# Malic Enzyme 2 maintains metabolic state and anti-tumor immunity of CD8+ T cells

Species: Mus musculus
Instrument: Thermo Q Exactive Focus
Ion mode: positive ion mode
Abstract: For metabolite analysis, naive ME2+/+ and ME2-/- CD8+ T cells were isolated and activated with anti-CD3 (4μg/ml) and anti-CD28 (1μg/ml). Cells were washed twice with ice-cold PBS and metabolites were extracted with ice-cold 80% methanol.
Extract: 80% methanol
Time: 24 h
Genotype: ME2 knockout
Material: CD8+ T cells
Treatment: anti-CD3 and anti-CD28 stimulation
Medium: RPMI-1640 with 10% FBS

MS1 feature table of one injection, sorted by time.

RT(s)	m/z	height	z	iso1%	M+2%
459	289.041	1.9e5	-	-	-
459	871.578	1.8e5	-	-	-
460	719.058	2.2e6	-	-	-
460	79.452	4.8e5	-	-	-
460	503.051	3.7e5	-	-	-
460	79.673	2.5e5	-	-	-
460	274.274	2.2e5	-	-	-
460	494.361	1.1e5	-	-	-
461	340.047	1.6e6	-	-	-
461	444.057	1.2e6	-	-	-
461	448.051	8.4e5	-	-	-
461	181.038	7.1e5	-	-	-
461	418.553	6.1e5	-	-	-
461	420.550	4.4e5	-	-	-
461	312.547	2.9e5	-	-	-
461	714.546	2.8e5	-	-	-
461	326.378	2.1e5	1	34	-
461	836.544	1.5e5	-	-	-
461	203.183	1.3e5	-	-	-
462	871.078	1.0e6	-	-	-
462	658.067	6.3e5	-	-	-
462	447.052	4.9e5	-	-	-
462	557.053	3.1e5	-	-	-
463	79.230	6.0e5	-	-	-
463	283.050	5.2e5	-	-	-
463	608.059	5.0e5	-	-	-
463	79.008	5.0e5	-	-	-
463	662.061	4.3e5	-	-	-
463	656.070	3.3e5	-	-	-
463	819.074	3.2e5	-	-	-
463	189.058	1.2e5	-	-	-
463	177.043	2.1e6	-	-	-
463	554.057	1.8e6	-	-	-
463	707.076	1.1e6	-	-	-
463	202.180	1.0e6	-	-	-
463	336.053	9.1e5	-	-	-
463	342.044	6.5e5	-	-	-
463	660.064	6.4e5	-	-	-
464	550.063	8.3e5	-	-	-
464	497.060	7.4e5	-	-	-
464	332.331	5.1e5	1	23	-
464	902.575	4.5e5	1	56	-
464	554.538	2.9e5	-	-	-
464	78.786	2.3e5	-	-	-
464	723.052	1.7e5	-	-	-
464	887.564	1.6e5	1	51	-
464	885.550	1.5e5	1	64	-
465	304.300	8.6e5	1	24	-
465	625.519	7.5e5	1	43	-
465	627.535	6.7e5	1	52	-
465	904.591	4.1e5	1	58	17
465	368.425	2.7e5	1	28	-
465	416.556	2.7e5	-	-	-
465	606.449	1.4e5	-	-	-
465	628.434	1.1e5	-	-	-
466	446.054	1.4e6	-	-	-
466	876.556	3.5e5	1	50	20
466	875.575	2.3e5	-	-	-
466	733.997	1.7e5	-	-	-
466	242.284	1.5e5	-	-	-
466	312.363	1.5e5	-	-	-
466	368.028	1.3e5	-	-	-
467	499.057	9.8e5	-	-	-
467	599.504	7.1e5	1	38	-
467	859.533	1.6e5	1	49	-
467	298.347	1.4e5	-	-	-
467	717.560	1.2e5	1	69	-
468	721.055	7.0e5	-	-	-
468	718.058	6.1e5	-	-	-
468	116.071	2.7e5	-	-	-
468	284.331	2.0e5	-	-	-
469	179.041	2.0e6	-	-	-
469	214.253	1.5e6	1	15	-
469	480.345	8.9e5	1	26	-
469	578.418	5.4e5	1	32	-
469	102.128	5.1e5	-	-	-
469	600.403	3.5e5	1	35	-
469	324.147	1.2e5	-	-	-
470	248.237	9.0e5	1	19	-
470	353.145	6.6e5	1	35	-
470	466.329	5.7e5	1	27	-
470	552.403	5.1e5	-	-	-
470	574.388	2.1e5	-	-	-
470	314.342	1.6e5	-	-	-
470	357.348	1.4e5	-	-	-
470	526.293	1.4e5	-	-	-
470	316.309	1.3e5	-	-	-
470	464.314	1.2e5	-	-	-
471	572.371	9.4e5	1	33	-
471	566.454	1.5e5	-	-	-
472	550.387	1.7e6	1	28	-
472	538.387	5.2e5	1	28	-
472	570.356	5.0e5	1	28	-
472	568.340	4.1e5	-	-	-
472	502.293	2.5e5	-	-	-
472	343.006	2.0e5	-	-	-
472	228.268	1.7e5	-	-	-
473	546.355	2.1e6	1	30	-
473	548.371	1.8e6	1	33	-
473	544.339	1.6e6	1	37	-
